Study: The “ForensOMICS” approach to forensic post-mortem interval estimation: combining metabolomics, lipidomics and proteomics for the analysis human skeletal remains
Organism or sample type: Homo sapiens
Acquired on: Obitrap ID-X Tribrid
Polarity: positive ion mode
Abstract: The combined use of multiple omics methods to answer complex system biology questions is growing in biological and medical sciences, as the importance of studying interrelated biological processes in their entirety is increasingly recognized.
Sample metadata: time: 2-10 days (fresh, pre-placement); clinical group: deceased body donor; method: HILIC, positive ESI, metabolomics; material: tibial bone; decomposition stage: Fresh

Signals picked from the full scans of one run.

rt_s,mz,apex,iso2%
331,624.4543,1.5e5,-
331,596.5078,1.3e5,-
331,880.1118,1.2e5,-
331,568.3989,1.1e5,-
331,964.7110,9.2e4,-
331,622.4390,8.1e4,-
332,682.9969,1.8e5,-
332,483.3753,1.6e5,-
332,705.0103,1.4e5,-
332,596.3768,1.2e5,-
332,832.6334,1.1e5,-
332,924.1384,1.0e5,-
332,538.3447,8.1e4,-
332,656.5298,8.0e4,-
332,612.4252,7.8e4,-
332,773.6155,6.9e4,-
332,817.6413,6.7e4,-
332,598.4182,5.1e4,-
332,173.4611,2.6e5,-
332,146.0806,8.0e4,-
332,534.3859,7.6e4,-
332,367.1973,5.4e4,-
333,885.5476,4.9e4,-
334,308.1207,9.1e4,-
334,299.1339,5.5e4,-
334,637.1126,5.4e4,-
335,621.7688,1.1e5,-
335,468.3883,6.4e4,-
335,887.6073,6.3e4,-
335,572.9319,6.0e4,-
335,713.0078,5.9e4,-
335,837.0883,5.0e4,-
335,489.8146,4.8e4,-
336,124.0752,6.0e4,-
337,145.0966,1.7e5,-
338,194.1169,1.6e5,-
338,173.4585,7.6e4,-
339,105.1106,2.8e5,-
339,173.4625,1.7e5,-
339,596.7109,9.3e4,-
339,508.4557,6.2e4,-
339,491.8744,8.3e4,-
339,680.4771,6.6e4,-
339,346.2763,4.9e4,-
339,627.1000,4.9e4,-
339,327.3804,4.6e4,-
341,638.4695,2.9e5,-
341,857.5962,1.8e5,-
341,227.1495,1.5e5,-
341,533.7164,1.4e5,-
341,728.5863,1.2e5,-
341,793.0624,9.2e4,-
341,125.0704,7.3e4,-
341,394.3518,6.2e4,-
341,316.1968,6.1e4,-
341,498.2659,5.9e4,-
341,844.5840,4.6e4,-
342,712.0045,3.3e5,-
342,835.5832,2.4e5,-
342,326.3770,2.3e5,-
342,753.4685,1.6e5,-
342,491.3728,1.5e5,-
342,690.4932,1.5e5,-
342,607.0927,1.4e5,-
342,592.4176,1.4e5,-
342,128.0813,1.3e5,-
342,721.5045,1.2e5,-
342,482.4040,1.0e5,-
342,727.0230,1.0e5,-
342,563.7356,1.0e5,-
342,640.5337,9.8e4,-
342,788.6070,9.2e4,-
342,349.1824,9.1e4,-
342,413.2135,9.1e4,-
342,660.9842,8.2e4,-
342,479.6420,8.2e4,-
342,570.4559,7.9e4,-
342,552.4818,7.4e4,-
342,305.1561,7.1e4,-
342,540.4454,7.0e4,-
342,396.1870,6.7e4,-
342,822.5710,6.6e4,-
342,393.2092,6.6e4,-
342,556.4403,6.5e4,-
342,666.1292,6.5e4,-
342,597.7492,6.5e4,-
342,408.3676,6.4e4,-
342,700.5551,6.3e4,-
342,708.5095,6.2e4,-
342,332.3302,5.7e4,-
342,584.4721,5.7e4,-
342,341.1810,5.2e4,-
342,624.9547,5.1e4,-
342,305.3023,5.1e4,-
342,833.6363,5.0e4,-
342,309.2261,4.9e4,-
342,668.4801,1.4e5,-
344,368.1924,2.3e5,-
344,550.4174,1.5e5,-
344,865.5937,9.2e4,-
344,284.2058,5.8e4,-
344,437.2347,5.3e4,-
344,273.1912,5.0e4,-
345,390.1744,1.1e5,-
346,145.0966,2.7e5,-
346,172.1326,1.5e5,-
346,105.1099,1.3e5,-
346,580.4278,1.1e5,-
346,438.3779,1.0e5,-
346,638.9713,9.9e4,-
346,568.4768,7.6e4,-
346,194.1281,7.3e4,-
346,614.4817,5.9e4,-
346,480.4247,5.8e4,-
346,539.7164,5.4e4,-
346,400.2183,5.0e4,-
346,627.4339,4.8e4,-
346,382.2080,4.7e4,-
347,231.1443,2.9e5,-
347,146.1170,2.3e5,-
347,214.1178,1.6e5,-
347,157.1078,1.4e5,-
347,524.3726,1.1e5,-
347,483.8768,1.1e5,-
347,190.1179,1.0e5,-
347,228.1699,7.2e4,-
347,506.3916,7.0e4,-
347,666.4659,6.1e4,-
347,583.7427,5.2e4,-
347,564.0699,5.2e4,-
347,946.1501,4.9e4,-
347,636.4438,8.7e4,-
347,611.7203,5.0e4,-
347,554.3918,4.9e4,-
349,356.1919,5.7e4,-
349,293.1122,5.1e4,-
349,578.7455,4.7e4,-
350,202.1795,3.1e5,-
351,163.1223,1.0e5,-
351,143.1173,7.6e4,-
351,116.0814,6.2e4,-
351,266.1102,5.2e4,-
351,337.0761,4.9e4,-
352,583.4083,7.2e4,-
352,569.0669,5.1e4,-
355,335.1314,1.9e5,-
355,118.0857,1.2e5,-
355,843.5803,1.2e5,-
355,104.1095,5.6e4,-
355,519.0409,5.1e4,-
355,597.0448,5.1e4,-
356,704.5087,3.1e5,-
356,313.1495,1.9e5,-
356,821.5678,1.3e5,-
356,386.2028,1.2e5,-
356,866.0953,9.5e4,-
356,722.5074,7.4e4,-
356,539.2807,7.0e4,-
356,735.0205,6.6e4,-
356,393.2090,5.2e4,-
356,749.5375,5.0e4,-
356,757.0333,5.0e4,-
356,362.0879,4.9e4,-
356,820.5091,4.8e4,-
356,198.1229,4.7e4,-
357,120.0551,5.6e4,-
358,166.0717,1.9e5,-
358,369.1763,1.4e5,-
358,173.4619,1.4e5,-
358,156.1013,7.2e4,-
358,451.1788,1.3e5,-
358,429.1969,1.2e5,-
358,364.1494,9.0e4,-
358,498.2658,6.4e4,-
358,598.0837,5.6e4,-
358,357.1760,5.1e4,-
359,202.1066,6.3e4,-
359,646.9686,4.7e4,-
359,112.0863,3.2e5,-
359,408.1845,2.3e5,-
360,325.0370,1.1e5,-
360,439.2289,1.0e5,-
360,174.0131,9.3e4,-
360,292.1257,8.3e4,-
361,231.1442,1.2e5,-
361,176.1023,6.9e4,-
361,612.7590,4.6e4,-
361,461.2109,1.2e5,-
361,294.1049,1.1e5,-
362,272.1231,1.5e5,-
362,318.9973,4.9e4,-
363,626.0618,6.6e4,-
363,323.1317,5.2e4,-
363,660.4827,2.8e5,-
363,770.5477,2.6e5,-
363,513.8872,1.7e5,-
363,712.5061,1.5e5,-
363,270.1438,1.2e5,-
363,286.1863,1.1e5,-
363,286.1386,1.0e5,-
363,197.0913,8.8e4,-
363,209.0947,7.6e4,-
363,524.2813,7.1e4,-
363,472.2508,6.3e4,-
363,464.4297,5.5e4,-
363,708.5093,4.6e4,-
363,427.2294,4.6e4,-
365,536.4018,8.0e4,-
365,321.2010,5.8e4,-
365,443.3395,5.4e4,-
365,295.2257,5.3e4,-
366,231.1695,4.9e4,-
366,173.4606,3.3e5,-
366,578.4123,1.2e5,-
366,568.7328,1.1e5,-
366,837.0888,5.1e4,-
366,132.1012,5.0e4,-
368,278.1102,2.6e5,-
368,252.0946,1.7e5,-
368,549.0606,1.1e5,-
368,228.1699,8.5e4,-
368,426.2340,7.2e4,-
368,130.0908,6.2e4,-
368,172.1519,4.8e4,-
368,211.1071,4.7e4,-
368,138.0657,4.7e4,-
368,230.1127,4.6e4,-
369,151.0860,1.1e5,-
369,384.1874,1.0e5,-
369,148.1075,6.9e4,-
370,539.0479,9.2e4,-
370,129.6800,5.4e4,-
370,406.1691,5.3e4,-
370,130.5161,5.2e4,-
370,902.6265,4.7e4,-
371,256.1283,2.7e5,-
371,239.1018,1.8e5,-
371,880.6124,5.9e4,-
372,149.1279,2.1e5,-
372,131.0940,1.9e5,-
372,533.8407,7.0e4,-
372,690.9950,5.5e4,-
372,290.1159,4.6e4,-
373,130.0995,2.9e5,-
373,592.7522,1.2e5,-
373,553.7233,9.8e4,-
373,196.0686,9.7e4,-
373,464.2984,9.4e4,-
373,655.4125,5.5e4,-
373,194.1282,5.4e4,-
373,211.1546,5.0e4,-
373,509.3271,5.0e4,-
373,611.7202,4.8e4,-
373,665.7946,4.6e4,-
373,800.0567,1.2e5,-
373,198.1594,6.1e4,-
373,924.1376,6.0e4,-
373,271.0916,5.7e4,-
373,887.6072,5.2e4,-
373,467.8021,4.8e4,-
373,637.1128,4.7e4,-
374,197.1391,1.5e5,-
374,596.7105,1.0e5,-
374,187.1547,6.8e4,-
374,653.4122,5.1e4,-
375,293.1211,1.4e5,-
375,254.1127,1.3e5,-
375,453.7843,1.7e5,-
375,173.4612,1.4e5,-
375,593.0862,1.0e5,-
375,464.6327,9.0e4,-
375,303.8828,8.8e4,-
375,470.8111,5.7e4,-
375,469.7991,5.6e4,-
375,820.5104,5.0e4,-
376,258.1440,1.2e5,-
376,271.1392,9.9e4,-
377,155.0534,3.2e5,-
377,452.3208,8.5e4,-
377,251.1843,6.6e4,-
377,121.9656,5.8e4,-
377,203.1384,4.6e4,-
378,345.2306,6.3e4,-
378,612.4247,5.6e4,-
378,582.7037,4.7e4,-
379,196.1438,6.2e4,-
380,622.1029,8.7e4,-
380,349.1825,8.4e4,-
380,305.1560,7.1e4,-
380,393.2090,6.1e4,-
380,902.6249,5.0e4,-
382,611.7203,8.2e4,-
382,128.0813,5.5e4,-
383,309.2262,7.5e4,-
383,651.1191,6.3e4,-
383,129.1017,6.2e4,-
383,886.5502,5.6e4,-
383,328.2655,5.5e4,-
383,643.4041,3.1e5,-
383,621.3910,2.6e5,-
383,567.0252,2.6e5,-
383,753.4690,2.5e5,-
383,549.2652,2.5e5,-
383,478.9737,1.8e5,-
383,412.2184,1.5e5,-
383,577.8666,1.3e5,-
383,721.5048,1.2e5,-
383,732.4591,1.0e5,-
383,864.0359,1.0e5,-
383,666.4202,1.0e5,-
383,423.2743,1.0e5,-
383,521.3339,9.6e4,-
383,820.5107,9.2e4,-
383,508.9927,8.3e4,-
383,923.6354,7.9e4,-
383,822.5707,7.2e4,-
383,134.1170,6.2e4,-
383,877.6623,5.8e4,-
383,866.0950,5.4e4,-
383,419.3148,5.4e4,-
383,413.2134,5.3e4,-
383,261.1299,5.1e4,-
383,614.4819,5.0e4,-
383,583.7422,4.8e4,-
383,945.6496,4.7e4,-
384,434.2001,6.8e4,-
384,210.1230,4.9e4,-
385,611.3859,1.4e5,-
385,655.7465,4.9e4,-
386,797.4950,2.5e5,-
386,621.8925,1.7e5,-
386,596.3761,1.6e5,-
386,582.3694,1.2e5,-
386,885.5472,8.9e4,-
386,203.0144,6.8e4,-
386,160.1326,4.7e4,-
387,709.4431,3.1e5,-
387,775.4822,2.8e5,-
387,567.3598,2.7e5,-
387,538.0092,2.5e5,-
387,599.3781,2.4e5,-
387,508.3240,2.4e5,-
387,687.9319,2.3e5,-
387,665.9188,2.2e5,-
387,552.6847,2.1e5,-
387,819.5082,1.8e5,-
387,753.9708,1.8e5,-
387,555.3518,1.7e5,-
387,493.9835,1.7e5,-
387,523.6681,1.6e5,-
387,533.3391,1.5e5,-
387,199.1182,1.5e5,-
387,625.7269,1.4e5,-
387,841.5208,1.3e5,-
387,489.3131,1.3e5,-
387,712.3279,1.1e5,-
387,822.0694,1.1e5,-
387,567.6939,1.0e5,-
387,467.3002,9.9e4,-
387,771.0490,9.4e4,-
387,597.0449,9.0e4,-
387,655.4123,8.8e4,-
387,644.4070,8.3e4,-
387,511.8275,7.3e4,-
387,354.1764,6.8e4,-
387,622.3939,5.9e4,-
387,394.1690,5.7e4,-
387,325.9546,5.2e4,-
387,578.3680,4.6e4,-
387,611.0513,1.7e5,-
387,865.5935,6.5e4,-
388,350.1426,8.5e4,-
389,445.2870,1.4e5,-
389,328.1604,1.0e5,-
389,740.4616,9.7e4,-
389,311.1338,9.1e4,-
389,479.6419,7.9e4,-
389,636.4442,7.1e4,-
389,420.1867,6.6e4,-
389,373.2189,5.6e4,-
389,519.0406,5.5e4,-
389,144.1013,5.3e4,-
389,226.1654,4.8e4,-
390,143.0809,5.3e4,-
390,775.9839,1.8e5,-
390,582.0352,1.7e5,-
390,538.2854,7.4e4,-
391,731.9580,1.8e5,-
391,599.8797,1.2e5,-
391,475.2174,6.9e4,-
391,784.4875,5.9e4,-
391,842.5239,5.8e4,-
392,687.4301,3.2e5,-
392,515.2096,2.8e5,-
392,552.3501,2.1e5,-
392,643.9057,2.1e5,-
392,596.7106,1.9e5,-
392,508.6586,1.6e5,-
392,797.9969,1.5e5,-
392,173.4626,1.4e5,-
